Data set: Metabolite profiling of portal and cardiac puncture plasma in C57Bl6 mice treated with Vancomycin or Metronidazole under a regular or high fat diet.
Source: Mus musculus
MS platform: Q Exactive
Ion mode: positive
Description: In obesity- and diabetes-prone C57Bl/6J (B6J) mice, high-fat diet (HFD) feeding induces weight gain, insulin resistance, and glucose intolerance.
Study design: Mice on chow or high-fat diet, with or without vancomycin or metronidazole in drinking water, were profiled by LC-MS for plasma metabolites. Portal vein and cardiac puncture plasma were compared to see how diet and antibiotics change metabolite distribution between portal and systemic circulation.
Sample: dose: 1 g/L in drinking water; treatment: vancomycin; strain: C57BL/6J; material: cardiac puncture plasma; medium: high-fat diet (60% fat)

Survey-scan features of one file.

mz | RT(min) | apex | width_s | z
114.091 | 5.13 | 2.3e5 | 58 | -
234.086 | 5.13 | 2.0e5 | 3 | -
74.096 | 5.13 | 1.7e6 | 3 | -
478.259 | 5.13 | 2.4e5 | 3 | 1
190.106 | 5.14 | 4.5e5 | 8 | 1
391.099 | 5.14 | 5.7e5 | 4 | 1
239.147 | 5.15 | 1.4e6 | 27 | -
74.096 | 5.15 | 1.9e6 | 2 | 1
256.067 | 5.15 | 2.2e5 | 4 | -
711.498 | 5.16 | 2.1e5 | 6 | 2
573.404 | 5.16 | 4.9e5 | 6 | -
307.024 | 5.16 | 3.0e5 | 5 | -
256.174 | 5.17 | 6.3e5 | 21 | -
305.155 | 5.17 | 1.9e5 | 6 | -
283.173 | 5.17 | 1.2e6 | 7 | 1
682.477 | 5.17 | 3.1e5 | 7 | -
166.071 | 5.18 | 5.9e5 | 6 | -
219.025 | 5.18 | 2.7e5 | 6 | -
300.199 | 5.18 | 2.7e6 | 7 | 1
263.072 | 5.18 | 8.4e5 | 13 | 1
573.905 | 5.18 | 3.3e5 | 7 | -
342.137 | 5.18 | 3.2e5 | 1 | -
298.112 | 5.19 | 1.7e6 | 6 | -
83.060 | 5.19 | 1.1e6 | 26 | -
544.384 | 5.19 | 3.5e5 | 8 | 2
100.075 | 5.19 | 2.0e5 | 16 | -
103.050 | 5.19 | 3.5e5 | 8 | -
328.230 | 5.19 | 3.4e5 | 7 | -
358.241 | 5.20 | 2.1e5 | 6 | 1
235.091 | 5.20 | 2.1e5 | 7 | -
284.204 | 5.20 | 2.8e5 | 24 | -
299.116 | 5.20 | 2.0e5 | 6 | -
320.094 | 5.21 | 4.6e5 | 6 | 1
653.959 | 5.21 | 2.6e5 | 6 | 2
130.060 | 5.22 | 4.8e5 | 25 | -
118.064 | 5.22 | 3.0e5 | 69 | -
682.979 | 5.22 | 2.4e5 | 7 | 2
273.046 | 5.23 | 6.9e5 | 8 | -
140.999 | 5.23 | 4.0e5 | 4 | 1
80.020 | 5.23 | 1.3e6 | 2 | -
653.458 | 5.23 | 4.3e5 | 6 | -
280.148 | 5.24 | 7.2e5 | 7 | -
496.270 | 5.24 | 3.7e5 | 4 | -
624.938 | 5.24 | 3.9e5 | 8 | -
478.259 | 5.24 | 3.3e5 | 4 | 1
342.137 | 5.24 | 3.2e5 | 1 | -
513.296 | 5.24 | 2.0e5 | 3 | 1
505.888 | 5.24 | 1.9e5 | 4 | 2
238.092 | 5.26 | 3.4e5 | 6 | -
505.386 | 5.26 | 3.3e5 | 4 | 1
515.363 | 5.26 | 2.0e5 | 8 | -
733.511 | 5.26 | 1.8e5 | 5 | 2
80.020 | 5.27 | 1.1e6 | 10 | -
173.077 | 5.27 | 2.7e5 | 19 | -
260.073 | 5.28 | 8.6e5 | 11 | 1
532.291 | 5.28 | 2.1e5 | 3 | -
130.158 | 5.29 | 9.0e5 | 21 | -
624.437 | 5.30 | 4.5e5 | 8 | -
81.025 | 5.30 | 3.2e5 | 4 | -
257.111 | 5.30 | 4.5e5 | 5 | 1
158.026 | 5.31 | 1.1e6 | 76 | -
140.999 | 5.31 | 4.1e5 | 16 | -
595.417 | 5.31 | 3.8e5 | 8 | -
704.490 | 5.32 | 2.3e5 | 8 | 1
550.625 | 5.32 | 1.7e6 | 4 | 1
233.061 | 5.32 | 1.0e6 | 7 | -
675.470 | 5.32 | 3.7e5 | 7 | -
595.919 | 5.32 | 2.6e5 | 7 | -
704.992 | 5.33 | 2.0e5 | 6 | 2
296.043 | 5.33 | 2.4e5 | 17 | -
211.042 | 5.34 | 3.3e5 | 10 | -
223.987 | 5.34 | 2.5e5 | 65 | -
245.073 | 5.34 | 2.3e5 | 11 | -
100.075 | 5.34 | 2.2e5 | 35 | -
216.084 | 5.35 | 7.2e5 | 72 | -
522.594 | 5.35 | 3.6e5 | 4 | 1
196.153 | 5.36 | 3.0e5 | 22 | -
675.971 | 5.36 | 2.6e5 | 7 | -
80.024 | 5.37 | 2.4e6 | 2 | -
144.981 | 5.37 | 6.8e5 | 19 | -
566.396 | 5.37 | 3.0e5 | 8 | 2
509.696 | 5.38 | 1.8e5 | 6 | 3
190.049 | 5.38 | 2.1e6 | 4 | -
220.062 | 5.38 | 2.7e5 | 7 | -
306.078 | 5.39 | 2.2e5 | 4 | -
527.901 | 5.39 | 1.9e5 | 4 | -
527.399 | 5.40 | 3.6e5 | 4 | 1
646.450 | 5.40 | 3.3e5 | 8 | 2
240.179 | 5.40 | 3.2e5 | 57 | -
191.052 | 5.40 | 2.1e5 | 4 | -
284.097 | 5.40 | 2.0e5 | 5 | -
244.060 | 5.41 | 2.0e5 | 6 | -
81.025 | 5.41 | 2.0e5 | 4 | -
337.271 | 5.42 | 1.8e5 | 3 | -
130.158 | 5.42 | 8.8e5 | 6 | -
80.020 | 5.43 | 7.6e5 | 5 | -
203.034 | 5.43 | 2.3e5 | 5 | -
173.127 | 5.43 | 2.7e5 | 4 | -
223.964 | 5.44 | 2.7e5 | 5 | -
144.008 | 5.44 | 2.5e5 | 5 | -
726.503 | 5.44 | 2.1e5 | 7 | 2
537.376 | 5.44 | 1.8e5 | 8 | 1
617.429 | 5.44 | 2.8e5 | 8 | 2
122.026 | 5.44 | 2.0e5 | 5 | -
244.077 | 5.45 | 2.5e6 | 9 | -
219.009 | 5.45 | 6.1e5 | 5 | -
226.109 | 5.45 | 4.3e5 | 5 | -
183.112 | 5.45 | 3.5e5 | 4 | 1
697.482 | 5.45 | 2.5e5 | 7 | 1
120.011 | 5.45 | 3.9e5 | 5 | -
708.141 | 5.46 | 1.4e6 | 4 | 1
312.128 | 5.46 | 9.2e5 | 4 | 1
155.053 | 5.46 | 6.6e5 | 4 | 1
697.984 | 5.46 | 2.0e5 | 8 | 2
465.166 | 5.46 | 2.0e5 | 4 | 1
248.062 | 5.47 | 3.5e5 | 4 | 1
180.087 | 5.47 | 2.3e5 | 5 | -
133.071 | 5.47 | 2.0e5 | 5 | -
342.137 | 5.47 | 1.9e5 | 1 | -
222.096 | 5.47 | 1.1e6 | 13 | 1
181.052 | 5.47 | 1.0e6 | 5 | 1
451.154 | 5.47 | 4.4e5 | 3 | 1
226.081 | 5.48 | 2.3e6 | 5 | -
205.067 | 5.48 | 1.1e6 | 11 | -
112.050 | 5.48 | 3.6e5 | 5 | -
245.081 | 5.48 | 2.0e5 | 9 | 1
204.085 | 5.49 | 1.5e6 | 14 | 1
80.020 | 5.49 | 6.5e5 | 23 | -
138.054 | 5.49 | 2.1e5 | 12 | -
774.535 | 5.50 | 1.2e6 | 3 | 1
780.581 | 5.50 | 7.9e5 | 9 | 1
227.084 | 5.50 | 2.0e5 | 5 | -
168.122 | 5.50 | 2.0e5 | 69 | -
140.106 | 5.51 | 2.6e5 | 13 | -
524.371 | 5.51 | 2.1e5 | 6 | -
588.409 | 5.51 | 1.9e5 | 9 | -
762.535 | 5.51 | 1.8e5 | 3 | 1
325.355 | 5.52 | 3.0e5 | 4 | -
327.199 | 5.53 | 2.8e5 | 5 | 1
668.463 | 5.54 | 2.9e5 | 6 | 2
344.225 | 5.54 | 2.3e6 | 6 | 1
215.092 | 5.54 | 1.7e6 | 76 | -
790.530 | 5.54 | 1.6e6 | 3 | 1
724.521 | 5.55 | 2.9e6 | 3 | 1
792.546 | 5.55 | 2.1e6 | 3 | 1
387.355 | 5.55 | 2.0e5 | 4 | 1
549.413 | 5.55 | 3.5e5 | 4 | 2
778.567 | 5.56 | 2.7e6 | 3 | 1
360.336 | 5.56 | 1.2e6 | 4 | 1
782.598 | 5.56 | 7.6e5 | 5 | 1
136.061 | 5.56 | 5.6e5 | 5 | -
85.392 | 5.57 | 2.7e5 | 2 | -
267.153 | 5.57 | 7.8e5 | 6 | 1
388.391 | 5.57 | 7.2e5 | 3 | 1
140.999 | 5.58 | 3.5e5 | 5 | -
428.246 | 5.58 | 2.6e5 | 10 | -
84.945 | 5.58 | 2.4e5 | 3 | -
639.442 | 5.59 | 2.1e5 | 9 | -
754.567 | 5.59 | 1.9e6 | 4 | 1
762.498 | 5.59 | 2.6e5 | 4 | -
750.536 | 5.59 | 1.8e6 | 4 | 1
729.556 | 5.59 | 3.9e5 | 3 | -
186.075 | 5.60 | 4.2e5 | 13 | 1
719.495 | 5.60 | 2.2e5 | 7 | 2
728.552 | 5.61 | 8.3e5 | 4 | -
474.203 | 5.61 | 2.8e5 | 4 | 1
342.370 | 5.61 | 2.2e5 | 4 | 1
726.537 | 5.61 | 6.5e5 | 3 | 1
738.501 | 5.61 | 2.9e5 | 3 | -
535.397 | 5.61 | 2.0e5 | 3 | 2
700.521 | 5.62 | 8.6e5 | 3 | 1
745.492 | 5.62 | 3.2e5 | 3 | 1
478.318 | 5.63 | 1.9e5 | 4 | -
276.068 | 5.63 | 1.1e6 | 4 | 1
758.597 | 5.63 | 5.5e5 | 3 | -
79.018 | 5.63 | 4.2e5 | 4 | -
307.163 | 5.63 | 1.9e5 | 3 | 1
539.046 | 5.63 | 1.8e5 | 4 | -
742.532 | 5.64 | 2.8e6 | 3 | 1
82.726 | 5.64 | 2.3e5 | 2 | -
368.286 | 5.64 | 2.1e5 | 3 | -
690.475 | 5.64 | 1.9e5 | 6 | -
366.289 | 5.65 | 6.0e5 | 4 | -
759.601 | 5.65 | 2.4e5 | 3 | -
173.091 | 5.65 | 3.6e5 | 5 | -
730.568 | 5.66 | 1.5e6 | 3 | 1
185.127 | 5.66 | 7.5e5 | 4 | -
581.329 | 5.66 | 2.0e5 | 4 | 1
516.298 | 5.66 | 2.0e5 | 6 | -
610.421 | 5.66 | 1.8e5 | 7 | 1
732.583 | 5.67 | 6.2e5 | 4 | 1
136.111 | 5.67 | 3.3e5 | 5 | -
571.425 | 5.68 | 4.0e5 | 3 | 2
428.186 | 5.68 | 2.8e5 | 4 | -
348.323 | 5.68 | 2.3e5 | 7 | -
714.500 | 5.68 | 1.9e5 | 3 | 1
140.999 | 5.68 | 3.7e5 | 10 | -
270.313 | 5.69 | 6.9e5 | 4 | 1
226.142 | 5.69 | 5.3e5 | 7 | 1
677.241 | 5.69 | 3.8e5 | 6 | 1
